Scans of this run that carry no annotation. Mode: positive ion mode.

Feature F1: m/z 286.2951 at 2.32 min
135.118 100
153.125 84
243.233 73
201.181 67
103.074 51
121.098 50
181.155 49
265.249 47
248.242 44
95.084 40
187.167 40
133.095 39
165.170 39
139.107 36

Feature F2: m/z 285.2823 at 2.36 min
283.150 100
103.077 68
283.118 44
111.082 34
117.090 34
139.112 32
153.124 32
149.131 29
109.100 27
181.159 25
233.213 24
105.068 22
163.148 21
213.114 21

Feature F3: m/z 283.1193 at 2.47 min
281.135 100
243.227 60
265.140 43
103.074 40
247.132 40
247.246 39
139.144 30
123.113 29
265.254 29
273.110 29
153.125 28
217.115 28
121.061 27
199.111 27

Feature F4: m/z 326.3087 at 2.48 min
285.277 100
267.269 20
303.290 14
286.279 14
107.049 13
109.102 12
139.112 10
268.268 9
307.149 9
249.256 8
95.087 8
159.142 8
242.083 8
167.143 7

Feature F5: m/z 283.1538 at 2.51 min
281.135 100
117.089 77
131.105 73
139.108 62
97.102 56
121.101 48
223.097 47
247.132 45
265.141 44
149.133 40
243.232 40
239.128 38
103.074 37
185.138 37

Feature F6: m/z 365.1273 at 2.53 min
167.066 100
107.087 92
167.032 72
250.082 72
193.080 67
299.136 67
313.179 67
153.064 64
227.163 64
251.093 64
327.177 64
140.110 61
177.083 61
188.101 58

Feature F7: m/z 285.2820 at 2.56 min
285.278 100
283.149 37
157.122 11
139.110 9
117.089 9
215.199 9
201.182 8
248.240 8
125.100 8
247.237 7
159.136 7
181.154 7
195.172 7
95.085 7

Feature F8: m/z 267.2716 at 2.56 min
249.113 100
265.135 37
131.085 23
109.097 23
250.120 23
187.081 21
97.100 17
120.000 17
250.076 17
144.983 17
99.043 16
115.052 16
141.070 15
83.945 15

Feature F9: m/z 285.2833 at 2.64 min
283.151 100
187.165 61
243.233 60
103.074 43
215.199 41
247.232 41
109.101 40
125.095 40
163.145 39
111.116 37
97.101 34
117.089 33
125.057 33
195.099 32

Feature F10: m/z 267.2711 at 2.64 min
249.111 100
265.140 43
265.102 27
129.068 17
115.054 16
123.116 16
175.075 16
231.120 15
125.061 12
131.086 12
141.068 12
250.116 12
237.045 11
187.039 11

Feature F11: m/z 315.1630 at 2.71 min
279.136 100
211.075 43
149.059 40
280.142 40
297.144 31
105.031 28
281.142 23
225.091 19
237.091 16
199.077 15
151.037 14
128.058 14
313.309 13
123.044 13

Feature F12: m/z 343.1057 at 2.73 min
181.049 100
163.074 29
105.032 19
137.059 14
164.079 12
110.036 9
326.095 9
343.101 9
155.070 9
295.132 8
325.087 8
182.052 8
225.105 7
140.046 7

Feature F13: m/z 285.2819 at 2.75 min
187.166 100
103.074 99
283.151 95
267.169 83
177.164 65
243.230 63
167.141 55
173.151 55
117.090 50
265.250 50
135.115 48
201.185 42
149.095 40
247.241 40

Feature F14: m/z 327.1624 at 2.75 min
285.278 100
325.199 22
286.279 19
304.293 19
137.060 18
267.265 17
303.284 16
201.186 14
268.274 13
164.077 11
325.123 11
138.063 9
147.120 9
163.074 9

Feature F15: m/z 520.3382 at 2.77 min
503.304 100
133.086 54
219.100 45
177.111 39
504.305 35
221.136 26
337.111 24
293.137 21
514.849 21
485.294 20
365.136 19
267.151 18
423.216 18
353.206 17

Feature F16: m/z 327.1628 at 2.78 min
285.278 100
286.281 35
303.285 33
267.268 21
137.061 16
268.269 13
325.167 13
249.250 12
325.196 12
327.166 11
296.138 10
181.050 10
304.292 7
295.140 7

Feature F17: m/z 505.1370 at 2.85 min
505.132 100
181.047 12
211.167 9
267.151 9
442.064 8
149.059 7
171.070 7
107.083 6
177.164 6
188.039 6
264.080 6
147.042 6
234.040 6
329.157 6

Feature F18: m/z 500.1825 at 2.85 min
181.048 100
343.101 46
199.057 17
344.103 16
325.091 15
347.119 12
337.105 12
138.029 10
338.105 9
125.061 9
140.047 9
133.102 7
321.088 7
371.208 6

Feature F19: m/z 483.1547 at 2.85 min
181.048 100
231.064 20
343.099 17
199.056 13
140.046 13
153.055 13
241.077 12
182.049 11
325.097 10
207.066 8
137.060 8
283.076 8
307.121 8
161.052 7

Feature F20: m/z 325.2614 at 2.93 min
285.278 100
107.070 21
286.279 21
163.133 21
137.057 15
267.265 14
123.117 13
164.138 12
211.077 12
303.293 10
133.062 10
151.073 10
95.080 9
94.041 9

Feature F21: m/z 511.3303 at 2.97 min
267.156 100
268.161 21
181.048 15
343.103 7
428.142 7
325.090 7
285.125 5
219.098 5
113.999 5
149.971 4
190.092 4
235.075 4
326.084 4
199.057 4

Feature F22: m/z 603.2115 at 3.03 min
603.203 100
197.078 10
415.161 10
205.085 8
331.111 7
265.107 7
323.142 6
267.119 5
374.107 5
508.171 5
211.093 5
292.122 5
120.081 4
138.030 4

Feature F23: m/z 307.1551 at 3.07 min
305.132 100
263.084 51
219.070 40
153.064 39
120.090 37
217.097 37
123.009 36
225.102 36
253.163 36
286.121 36
175.075 34
249.152 34
261.162 33
151.032 31

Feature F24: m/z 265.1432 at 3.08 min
209.115 100
249.145 75
263.126 66
190.067 52
263.082 41
115.052 36
129.066 34
125.057 32
173.056 31
191.102 31
207.140 31
217.086 29
203.072 28
132.081 24

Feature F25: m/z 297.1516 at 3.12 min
257.247 100
107.048 25
95.085 14
279.144 14
133.065 13
258.247 13
105.069 11
160.195 11
275.259 10
112.124 9
178.081 8
204.112 8
240.230 8
109.104 7

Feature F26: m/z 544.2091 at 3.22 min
181.049 100
343.098 50
199.059 36
337.104 25
153.053 21
182.055 20
335.181 19
498.513 18
185.079 15
233.077 14
249.149 14
338.111 14
154.057 13
344.103 13

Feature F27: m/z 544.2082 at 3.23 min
181.049 100
343.102 45
337.102 27
199.059 21
153.054 20
182.052 19
185.078 13
233.083 9
151.040 8
337.193 8
439.117 7
161.096 7
337.156 7
344.106 6

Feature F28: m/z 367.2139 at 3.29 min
365.136 100
365.191 79
309.165 42
322.090 14
175.073 13
254.116 13
340.673 13
211.128 13
116.056 12
133.101 12
94.041 12
179.070 12
229.092 12
254.034 12

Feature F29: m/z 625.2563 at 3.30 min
181.049 100
265.141 70
343.101 46
309.167 18
182.053 15
199.060 15
247.133 15
235.130 12
611.353 12
266.143 12
620.367 12
217.123 11
155.068 11
328.148 11

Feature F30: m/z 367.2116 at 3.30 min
365.133 100
365.193 36
307.160 12
251.124 11
310.171 11
365.230 10
309.167 10
149.105 9
348.255 9
121.098 8
191.069 8
145.103 8
181.044 8
195.088 8

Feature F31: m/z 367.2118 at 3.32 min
367.208 100
365.134 97
365.191 31
251.126 28
309.166 22
365.225 18
143.105 7
310.170 7
282.136 6
293.131 6
308.244 6
252.130 6
331.191 6
103.052 5

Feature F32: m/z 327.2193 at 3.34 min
285.276 100
286.281 36
303.288 34
149.132 17
267.265 16
287.280 12
127.075 12
219.139 12
293.181 11
101.055 10
180.074 10
233.155 10
273.196 9
205.125 9

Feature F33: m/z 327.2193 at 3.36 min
285.277 100
286.279 17
109.100 14
107.083 11
267.263 11
295.188 11
303.289 10
287.298 9
201.187 9
183.100 8
137.098 8
143.084 8
159.137 8
169.074 8

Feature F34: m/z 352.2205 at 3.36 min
352.217 100
293.133 38
235.093 36
253.141 35
333.202 32
295.150 27
235.137 25
253.056 25
271.155 25
294.167 24
178.923 22
193.124 22
335.190 22
131.082 21

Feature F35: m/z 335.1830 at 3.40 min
335.180 100
333.167 42
137.098 27
231.126 27
167.035 26
149.058 24
119.089 23
153.091 23
263.158 22
250.107 21
242.095 20
317.206 20
209.079 19
221.076 19

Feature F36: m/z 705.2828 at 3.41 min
181.048 100
343.103 26
199.057 17
182.051 12
327.160 12
97.065 10
129.096 9
176.081 8
97.031 7
140.047 7
502.540 7
555.326 7
175.101 6
526.189 6

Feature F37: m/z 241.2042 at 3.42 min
241.202 100
225.108 16
209.150 15
225.152 13
201.108 13
225.019 10
223.129 9
218.092 9
231.150 9
234.118 9
154.092 8
219.073 8
115.054 8
239.127 8

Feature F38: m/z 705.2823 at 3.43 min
181.048 100
343.101 45
182.050 22
325.097 19
199.061 17
357.127 15
137.057 12
125.058 11
595.127 11
295.126 11
327.156 10
509.293 10
555.322 9
640.232 9

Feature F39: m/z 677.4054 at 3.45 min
151.038 100
313.090 73
133.084 26
314.093 25
221.121 24
365.131 22
137.063 21
152.039 19
315.096 17
169.048 17
239.148 17
327.152 17
181.048 15
363.182 14

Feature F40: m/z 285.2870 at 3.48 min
265.259 100
283.262 58
272.125 48
283.147 48
191.178 47
197.095 47
249.180 42
283.206 42
147.078 40
97.102 38
215.206 38
109.102 37
133.104 37
135.114 37

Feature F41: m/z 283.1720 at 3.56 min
107.048 100
147.079 17
189.124 17
133.063 14
139.108 12
108.053 12
103.075 9
229.221 9
118.076 9
135.114 8
115.073 8
193.119 7
195.180 7
266.146 7

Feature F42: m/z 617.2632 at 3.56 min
617.259 100
614.237 14
284.169 9
614.752 9
351.180 8
337.109 7
553.309 7
111.017 7
166.076 7
412.257 7
177.130 6
201.132 6
231.020 6
612.656 6

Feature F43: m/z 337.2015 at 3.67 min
337.197 100
335.183 53
281.199 29
303.157 28
317.114 23
220.060 21
95.085 20
136.084 19
148.075 19
181.086 19
335.216 19
211.102 18
129.071 17
211.061 17

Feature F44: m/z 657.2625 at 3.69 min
181.049 100
343.098 47
182.052 19
339.156 13
140.045 12
321.145 12
133.066 10
107.047 10
283.079 9
110.035 6
199.057 6
322.158 6
363.156 6
155.071 5

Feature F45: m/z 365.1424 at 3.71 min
195.096 100
267.156 33
363.211 30
363.177 30
345.222 25
225.101 23
147.079 23
167.069 22
261.175 22
329.117 22
123.036 21
193.121 20
210.100 20
217.148 20

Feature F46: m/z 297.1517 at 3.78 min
257.246 100
275.258 18
279.134 15
258.248 14
111.120 11
128.061 11
178.075 9
173.147 9
237.091 9
239.234 9
263.158 9
91.055 7
280.144 7
103.074 7

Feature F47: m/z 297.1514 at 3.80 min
257.247 100
95.085 21
275.260 20
279.139 18
280.151 16
295.197 16
205.061 15
209.114 13
202.981 12
263.159 11
127.140 11
145.124 11
245.152 10
258.246 10

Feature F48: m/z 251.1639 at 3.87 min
251.161 100
249.149 20
202.095 7
234.151 7
176.076 6
120.081 6
191.146 6

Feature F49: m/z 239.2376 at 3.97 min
163.075 100
105.033 67
164.077 23
237.111 9
220.134 8
201.110 6
106.036 5
196.128 4
161.093 4
181.121 4
123.040 4
136.073 4
215.095 4
138.983 4

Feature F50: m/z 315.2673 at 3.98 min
212.200 100
213.204 39
149.060 34
123.115 12
312.177 7
149.131 7
195.111 7
105.032 7
137.098 7
259.017 6
299.191 6
300.258 6
121.066 6
150.061 6

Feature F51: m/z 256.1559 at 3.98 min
163.074 100
105.032 24
164.077 12
219.203 5
173.152 4
135.119 3
107.083 3
154.136 3
133.105 3
217.130 3
142.936 3
237.226 3
117.090 3
210.146 2

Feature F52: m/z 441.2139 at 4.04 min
441.208 100
127.075 9
143.105 8
425.313 8
358.179 6
439.232 6
227.091 6
325.230 6
408.974 6
241.146 5
438.281 5
401.223 5
197.121 5
147.084 5

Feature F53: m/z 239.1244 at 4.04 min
163.075 100
105.033 63
164.077 20
106.035 13
105.070 7
95.084 6
237.079 5
220.155 4
91.051 4
128.063 4
219.109 4
162.073 4
205.116 4
222.227 4

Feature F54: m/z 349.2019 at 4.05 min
151.099 100
313.177 93
347.182 93
127.073 89
248.058 85
191.063 82
207.140 82
293.166 82
314.136 82
151.071 78
287.202 78
122.105 74
161.024 74
179.139 74

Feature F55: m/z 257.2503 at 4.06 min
163.075 100
105.032 34
257.246 24
117.090 13
164.078 12
135.117 7
239.127 6
106.038 5
154.082 5
216.205 5
227.127 5
95.087 5
104.891 4
149.130 4

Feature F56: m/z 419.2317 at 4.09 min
401.216 100
227.126 81
213.112 62
245.139 59
383.204 39
231.121 27
228.129 22
384.209 18
157.087 17
387.235 15
402.219 15
261.114 13
417.223 11
369.223 11

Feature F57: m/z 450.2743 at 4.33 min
415.230 100
227.125 54
245.137 35
397.219 31
333.199 14
398.226 13
416.232 13
125.096 13
228.125 11
413.196 11
417.241 11
277.312 11
173.101 10
181.121 10

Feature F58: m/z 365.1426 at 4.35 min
363.206 100
167.066 28
327.220 25
150.132 19
183.066 19
133.084 18
153.054 18
136.119 17
245.096 17
303.051 17
245.074 17
303.315 17
313.052 17
328.217 17

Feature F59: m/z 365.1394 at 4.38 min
243.104 100
363.182 79
236.064 64
363.208 64
297.196 62
127.075 59
167.073 59
203.134 59
321.181 59
149.057 54
185.111 54
208.097 54
136.057 51
151.113 51

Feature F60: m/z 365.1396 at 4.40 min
363.176 100
363.201 72
222.147 57
329.177 54
244.209 50
251.127 50
276.143 48
286.000 48
217.072 46
221.076 46
223.096 46
163.076 43
291.192 43
187.143 41

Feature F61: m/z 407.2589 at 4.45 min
121.039 100
405.216 92
139.050 81
371.239 69
217.142 62
183.069 54
267.127 48
93.038 42
95.062 42
229.142 42
239.146 42
325.105 42
353.237 42
140.044 40

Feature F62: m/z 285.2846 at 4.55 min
285.287 100
240.232 41
241.233 10
117.088 5
149.130 5
283.148 5
125.092 5
173.154 5
249.180 4
215.200 4
188.014 3
225.096 3
227.753 3
109.104 3

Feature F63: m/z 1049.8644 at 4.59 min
707.564 100
365.275 75
708.567 50
240.232 47
307.268 28
343.294 21
366.279 20
709.573 17
262.214 16
241.234 12
876.214 12
367.291 10
875.689 10
1047.848 9

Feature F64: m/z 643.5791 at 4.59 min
240.231 100
343.293 90
301.284 22
241.235 18
344.297 18
643.573 14
365.281 8
183.171 8
91.053 6
366.886 6
109.102 5
199.127 5
362.266 5
184.106 5

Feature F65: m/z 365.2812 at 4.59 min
365.277 100
240.231 17
307.270 11
349.259 6
262.211 4
126.050 4
241.235 4
362.771 3
308.274 3
345.160 2
167.074 2
184.179 2
363.187 1
363.269 1

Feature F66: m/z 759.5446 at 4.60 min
240.231 100
343.294 61
365.275 30
241.233 29
344.297 27
262.215 9
575.975 7
309.156 7
352.696 7
355.254 7
119.085 7
646.803 7
121.070 6
552.252 6

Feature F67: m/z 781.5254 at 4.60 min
365.277 100
240.230 36
307.270 30
366.280 30
343.293 14
262.214 10
749.437 8
367.283 8
223.131 7
240.165 7
766.757 7
110.072 7
177.093 7
299.181 7

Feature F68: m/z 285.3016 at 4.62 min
240.231 100
241.238 17
187.166 16
283.154 14
97.061 9
125.091 9
103.040 9
121.103 9
201.176 9
215.196 8
270.174 8
139.109 8
233.152 8
267.159 8

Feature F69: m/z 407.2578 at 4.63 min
405.256 100
139.048 95
121.039 40
95.060 37
227.153 31
349.187 31
209.016 29
273.083 26
304.920 26
123.073 25
365.136 25
390.220 25
107.085 24
215.127 24

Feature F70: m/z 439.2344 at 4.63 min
439.231 100
437.251 11
436.268 11
405.271 9
246.124 9
131.050 8
288.193 7
437.219 7
401.266 7
199.068 6
233.113 6
337.725 6
133.100 6
174.082 6

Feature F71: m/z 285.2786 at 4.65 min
240.230 100
215.197 23
241.239 20
143.105 17
201.186 17
123.115 17
109.099 15
167.136 13
232.121 13
121.097 12
188.126 12
223.197 12
149.133 12
181.161 11

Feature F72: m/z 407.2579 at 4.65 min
407.252 100
405.140 26
139.048 16
368.651 10
151.120 9
405.253 9
145.086 8
199.110 8
121.059 8
230.036 8
141.088 8
347.132 8
404.268 8
216.070 7

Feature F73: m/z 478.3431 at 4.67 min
316.284 100
317.283 35
298.273 34
379.169 25
283.260 22
444.286 22
289.102 20
125.057 19
400.267 19
431.295 19
109.098 18
170.058 18
199.147 18
312.215 18

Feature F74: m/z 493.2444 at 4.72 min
493.240 100
441.299 5
491.305 5
227.129 5
491.267 5
183.088 4
317.050 4
467.732 4
268.161 4
332.198 4
155.093 3
206.065 3
152.038 3
249.149 3

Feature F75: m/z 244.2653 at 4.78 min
244.262 100
242.216 8
156.194 7
222.115 7
157.172 7
191.003 7
173.058 6
183.101 6
209.147 6
106.075 6
135.077 6
242.178 6
227.202 4

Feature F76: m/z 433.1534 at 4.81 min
433.148 100
289.069 7
403.101 6
358.063 6
345.064 6
121.036 6
360.083 5
286.048 5
317.063 5
346.062 5
165.054 5
285.035 5
357.055 5
205.086 5

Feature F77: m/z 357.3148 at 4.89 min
254.246 100
163.074 34
105.032 16
255.250 14
227.123 11
122.102 9
167.138 7
119.090 7
197.112 7
239.125 7
303.204 7
123.080 6
157.963 6
169.102 6

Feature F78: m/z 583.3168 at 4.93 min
581.330 100
227.123 76
581.280 58
191.110 56
107.084 47
373.027 45
123.045 44
255.116 44
133.088 42
135.082 42
155.103 42
411.211 42
109.065 40
318.028 40

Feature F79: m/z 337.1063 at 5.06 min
337.105 100
335.218 15
167.071 8
257.120 8
137.132 7
186.102 7
220.101 7
131.107 7
180.913 7
315.163 7
313.215 7
233.189 6
297.104 6
303.684 6

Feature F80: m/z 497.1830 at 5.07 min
497.177 100
149.059 10
495.242 10
220.937 9
495.285 9
117.091 8
445.291 8
461.332 8
423.314 8
281.196 7
445.792 7
106.034 7
145.072 7
297.152 7

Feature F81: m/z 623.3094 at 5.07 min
623.302 100
228.128 12
621.344 12
178.111 11
209.078 11
283.144 10
172.133 9
189.112 9
135.114 9
153.086 8
165.083 8
198.141 8
358.210 8
375.154 8

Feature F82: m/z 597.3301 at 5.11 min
597.324 100
595.343 16
283.154 4
352.196 4
125.094 3
211.097 3
245.136 3
157.100 3
256.136 3
365.205 3
436.293 3
583.299 3
231.171 3
101.056 3

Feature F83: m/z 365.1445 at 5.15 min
363.212 100
177.088 77
204.078 77
363.177 77
203.120 74
231.211 74
347.229 74
348.263 71
105.035 68
124.043 68
290.073 68
243.095 65
255.173 65
130.069 61

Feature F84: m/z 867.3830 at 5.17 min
453.164 100
454.169 32
455.168 18
268.262 15
456.156 10
450.248 8
437.191 7
451.261 7
864.526 5
269.262 5
243.173 5
655.733 5
308.157 4
323.179 4

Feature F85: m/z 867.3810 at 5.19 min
453.166 100
454.169 38
455.169 17
268.260 7
415.205 5
453.250 5
604.353 3
774.677 3
207.117 3
371.328 3
604.402 3
251.089 3
231.099 3
497.282 3

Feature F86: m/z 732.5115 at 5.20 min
318.298 100
319.304 42
177.054 25
316.320 14
283.282 8
327.152 8
282.279 7
317.328 7
301.291 7
117.033 6
732.510 5
247.057 5
189.095 5
137.061 5

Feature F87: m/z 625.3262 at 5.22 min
625.320 100
111.076 8
223.094 7
160.112 7
189.120 7
500.577 7
575.403 7
121.101 6
153.000 6
157.100 6
211.087 6
265.074 6
107.087 6
193.124 6

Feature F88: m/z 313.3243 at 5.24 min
268.261 100
149.060 56
294.276 31
224.201 18
259.200 17
150.059 16
279.227 16
123.115 15
237.186 15
127.109 14
173.112 14
109.099 13
134.099 13
240.051 13

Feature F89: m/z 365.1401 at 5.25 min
275.197 100
363.216 58
212.100 56
254.008 56
219.176 51
99.053 49
105.072 49
149.096 49
285.174 49
348.248 49
323.160 47
194.104 44
249.140 44
250.117 44

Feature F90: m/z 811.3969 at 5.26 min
417.188 100
418.187 37
419.187 15
177.089 12
253.132 5
183.104 5
255.087 5
321.919 5
335.153 5
451.937 5
794.465 5
546.321 5
620.243 5
145.067 5

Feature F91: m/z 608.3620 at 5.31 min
365.134 100
366.132 25
571.347 17
369.224 12
553.341 11
572.354 11
468.252 9
401.255 9
236.079 9
337.097 8
387.239 8
483.339 8
138.058 8
244.223 8

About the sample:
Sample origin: Homo sapiens
Acquired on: maXis
Study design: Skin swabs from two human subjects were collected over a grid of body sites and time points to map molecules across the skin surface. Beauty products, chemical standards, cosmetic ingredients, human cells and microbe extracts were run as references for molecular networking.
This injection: material: skin swab
Dataset: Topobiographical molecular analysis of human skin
